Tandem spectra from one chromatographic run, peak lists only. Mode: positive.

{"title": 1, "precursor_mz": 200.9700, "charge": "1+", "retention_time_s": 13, "Mz": [84.9598, 102.9701, 116.9882, 134.9988, 135.9996, 141.1022, 144.9831, 153.0094, 154.0098, 162.9938, 163.9947, 172.9780, 182.9612, 190.9886, 191.9895, 200.9728], "i": [8, 2, 4, 26, 2, 1, 3, 12, 1, 25, 2, 11, 1, 100, 8, 18]}

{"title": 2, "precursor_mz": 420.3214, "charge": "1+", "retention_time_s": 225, "Mz": [54.0742, 54.0769, 59.0861, 72.0813, 84.0806, 85.0647, 277.1973, 346.9414, 382.4386, 420.3178], "i": [6, 6, 6, 11, 12, 7, 9, 8, 10, 100]}

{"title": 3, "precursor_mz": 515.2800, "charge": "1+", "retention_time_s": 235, "Mz": [55.9626, 67.0022, 70.0655, 71.9794, 82.9939, 86.0965, 113.8730, 126.0223, 275.1506, 354.0489, 382.2916, 495.8240, 502.6599, 515.2837], "i": [6, 6, 8, 6, 8, 15, 6, 7, 6, 6, 7, 7, 7, 100]}

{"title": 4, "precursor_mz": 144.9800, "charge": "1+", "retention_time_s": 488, "Mz": [62.9294, 103.9555, 121.9661, 144.9821], "i": [19, 14, 100, 3]}

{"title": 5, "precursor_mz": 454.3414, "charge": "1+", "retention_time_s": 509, "Mz": [172.0493, 213.0883, 305.2800, 436.2401, 454.3414], "i": [17, 3, 12, 2, 100]}

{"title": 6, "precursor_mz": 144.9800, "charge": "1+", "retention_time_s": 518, "Mz": [62.9294, 103.9556, 121.9661, 144.9821], "i": [20, 15, 100, 4]}

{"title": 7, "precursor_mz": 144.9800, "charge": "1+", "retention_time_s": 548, "Mz": [62.9294, 103.9555, 121.9661, 144.9821], "i": [19, 14, 100, 3]}

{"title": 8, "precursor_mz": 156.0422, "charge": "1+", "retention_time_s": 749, "Mz": [72.9375, 74.0964, 90.9477, 96.9380, 113.9640, 114.9653, 115.9641, 130.0633, 131.9741, 132.9588, 156.0422], "i": [38, 10, 22, 8, 36, 10, 8, 12, 11, 11, 100]}

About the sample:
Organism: Mus musculus
Acquired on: Q Exactive
Preparation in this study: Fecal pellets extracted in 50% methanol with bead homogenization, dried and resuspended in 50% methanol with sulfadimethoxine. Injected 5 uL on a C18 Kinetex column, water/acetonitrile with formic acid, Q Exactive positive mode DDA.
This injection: method: C18 reverse phase, positive mode, Q Exactive; treatment: heat-killed Mycobacterium vaccae immunization (vs vehicle); latitude and longitude as deposited: 40.10 N, 107.25 W; social defeat: SHC; material: feces; strain: C57BL/6N; setting: normal light:dark cycle; time: day 48
Study: ONR Primary - Stool
Keywords: GNPS, stool, sleep, metabolomics
MassIVE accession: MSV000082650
